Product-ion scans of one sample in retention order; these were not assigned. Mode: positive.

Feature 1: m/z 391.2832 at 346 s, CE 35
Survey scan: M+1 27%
> 149.000 999
> 149.906 299
> 166.945 266
> 168.018 70
> 272.235 20
> 279.195 136
> 280.090 524
> 291.975 228
> 343.136 41
> 344.215 69
> 346.116 72
> 347.048 76
> 351.042 92
> 364.156 87
> 374.283 119

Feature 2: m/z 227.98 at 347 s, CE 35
> 186.825 999
> 191.343 34

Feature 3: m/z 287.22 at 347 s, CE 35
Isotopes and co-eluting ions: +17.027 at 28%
> 124.955 126
> 145.029 59
> 157.146 126
> 163.037 50
> 175.089 50
> 183.001 50
> 186.890 194
> 205.011 138
> 206.832 191
> 217.024 58
> 233.173 206
> 239.958 131
> 241.033 323
> 246.105 470
> 247.149 43
> 259.036 259
> 269.115 999
> 271.028 120

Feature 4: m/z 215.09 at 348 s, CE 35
> 101.053 23
> 179.037 31
> 184.927 22
> 187.005 50
> 197.045 999

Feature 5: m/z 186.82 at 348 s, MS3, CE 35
> 96.756 35
> 100.818 46
> 114.845 390
> 124.889 430
> 131.132 44
> 142.917 559
> 145.867 999
> 154.932 40
> 164.130 22

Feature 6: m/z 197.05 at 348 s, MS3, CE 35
> 110.982 169
> 125.009 109
> 167.241 196
> 168.876 999
> 179.189 202

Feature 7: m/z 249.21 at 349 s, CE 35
> 116.905 78
> 132.919 21
> 172.980 999
> 211.084 40
> 219.097 71
> 221.006 28
> 230.786 93

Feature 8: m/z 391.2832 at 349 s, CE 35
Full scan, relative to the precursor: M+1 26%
> 148.960 999
> 167.063 337
> 168.024 310
> 259.929 128
> 261.187 106
> 279.150 444
> 280.307 347

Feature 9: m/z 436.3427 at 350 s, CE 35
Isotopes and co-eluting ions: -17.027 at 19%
> 387.053 24
> 391.011 999

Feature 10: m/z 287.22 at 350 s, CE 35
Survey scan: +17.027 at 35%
> 94.956 110
> 125.118 203
> 153.154 210
> 161.122 286
> 183.046 120
> 197.185 74
> 198.889 321
> 200.240 175
> 221.040 138
> 224.917 343
> 226.818 257
> 241.075 157
> 245.195 267
> 245.865 384
> 259.224 999
> 267.243 292
> 269.303 877

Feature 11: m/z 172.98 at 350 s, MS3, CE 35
> 58.807 444
> 114.997 999
> 117.010 584

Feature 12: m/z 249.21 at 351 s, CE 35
> 100.889 23
> 133.107 27
> 172.876 999
> 174.907 57
> 190.957 72
> 193.200 41
> 203.110 35
> 204.126 24
> 231.049 82

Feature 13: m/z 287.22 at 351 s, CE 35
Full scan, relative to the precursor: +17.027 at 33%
> 121.162 488
> 124.952 306
> 163.853 826
> 175.171 307
> 176.078 289
> 181.222 872
> 198.772 164
> 224.903 660
> 242.992 717
> 245.997 284
> 246.923 999
> 251.010 306
> 252.171 237
> 263.820 542

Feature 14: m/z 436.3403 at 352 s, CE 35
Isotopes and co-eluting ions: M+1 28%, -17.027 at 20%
> 382.812 24
> 390.029 25
> 391.134 999

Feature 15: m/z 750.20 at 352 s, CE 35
> 442.230 999

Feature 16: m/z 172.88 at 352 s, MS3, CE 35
> 59.185 186
> 114.725 999

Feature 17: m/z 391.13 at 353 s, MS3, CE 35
> 149.079 676
> 278.743 999

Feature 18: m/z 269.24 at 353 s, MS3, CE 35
> 212.076 180
> 213.214 999
> 225.934 22
> 253.037 82

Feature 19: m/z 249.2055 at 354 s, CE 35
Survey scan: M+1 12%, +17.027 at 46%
> 72.982 25
> 126.911 21
> 132.965 39
> 156.812 20
> 167.961 25
> 172.940 999
> 175.138 92
> 189.131 55
> 190.993 22
> 202.897 156
> 204.159 27
> 206.843 46
> 207.869 65
> 220.958 42
> 225.822 35
> 230.964 169

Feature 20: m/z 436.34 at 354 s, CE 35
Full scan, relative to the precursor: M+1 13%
> 166.982 31
> 251.237 29
> 390.080 45
> 391.103 999
> 415.969 53
> 418.906 27

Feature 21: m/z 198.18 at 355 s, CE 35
> 67.062 371
> 70.955 67
> 72.047 56
> 83.062 466
> 95.085 254
> 109.021 138
> 110.876 137
> 114.037 764
> 120.841 372
> 123.020 113
> 128.084 170
> 135.108 101
> 143.990 158
> 152.143 149
> 153.986 37
> 156.916 495
> 163.125 47
> 179.930 999

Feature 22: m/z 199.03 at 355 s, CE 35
> 67.012 70
> 79.101 106
> 80.946 82
> 83.031 224
> 85.967 22
> 94.992 117
> 95.960 46
> 97.084 65
> 109.999 105
> 110.964 149
> 124.892 32
> 137.147 141
> 138.123 91
> 157.919 999
> 180.936 463
> 181.848 30

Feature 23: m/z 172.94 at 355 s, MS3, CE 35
> 58.950 658
> 115.088 999
> 116.772 625

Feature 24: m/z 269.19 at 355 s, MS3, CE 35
> 212.157 235
> 213.164 999
> 253.191 37

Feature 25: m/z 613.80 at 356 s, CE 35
> 331.023 299
> 357.355 794
> 357.964 999
> 481.305 748
> 515.322 264
> 554.800 246
> 585.414 955
> 600.156 263
> 606.386 314

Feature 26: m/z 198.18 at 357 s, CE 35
> 71.070 72
> 81.056 467
> 83.070 147
> 84.032 39
> 94.991 100
> 97.087 193
> 99.903 83
> 107.102 172
> 108.933 123
> 114.132 93
> 115.101 126
> 121.047 405
> 124.854 189
> 139.168 43
> 155.975 58
> 156.979 999
> 162.926 200
> 180.018 339

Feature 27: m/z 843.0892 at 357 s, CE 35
> 381.070 162
> 807.112 999

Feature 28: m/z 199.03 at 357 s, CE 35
> 69.009 39
> 81.067 43
> 82.965 176
> 92.987 35
> 95.034 102
> 96.931 88
> 101.067 31
> 106.858 27
> 111.035 140
> 120.993 100
> 123.131 24
> 125.111 27
> 153.153 24
> 157.922 999
> 171.021 75
> 181.120 332

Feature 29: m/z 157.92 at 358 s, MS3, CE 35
> 106.889 196
> 116.894 999

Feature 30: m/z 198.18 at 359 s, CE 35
> 83.003 369
> 85.912 43
> 91.071 136
> 92.939 138
> 94.990 400
> 96.884 185
> 100.015 151
> 106.887 766
> 120.928 454
> 124.901 132
> 129.921 48
> 135.079 261
> 138.019 42
> 156.937 999
> 162.864 350
> 177.880 210
> 179.084 185
> 180.060 379

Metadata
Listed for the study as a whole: food metagenome, blank sample
Acquired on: LTQ-FT (Thermo Fisher Scientific)
This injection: organism: food metagenome; food: Liquid milk
Project: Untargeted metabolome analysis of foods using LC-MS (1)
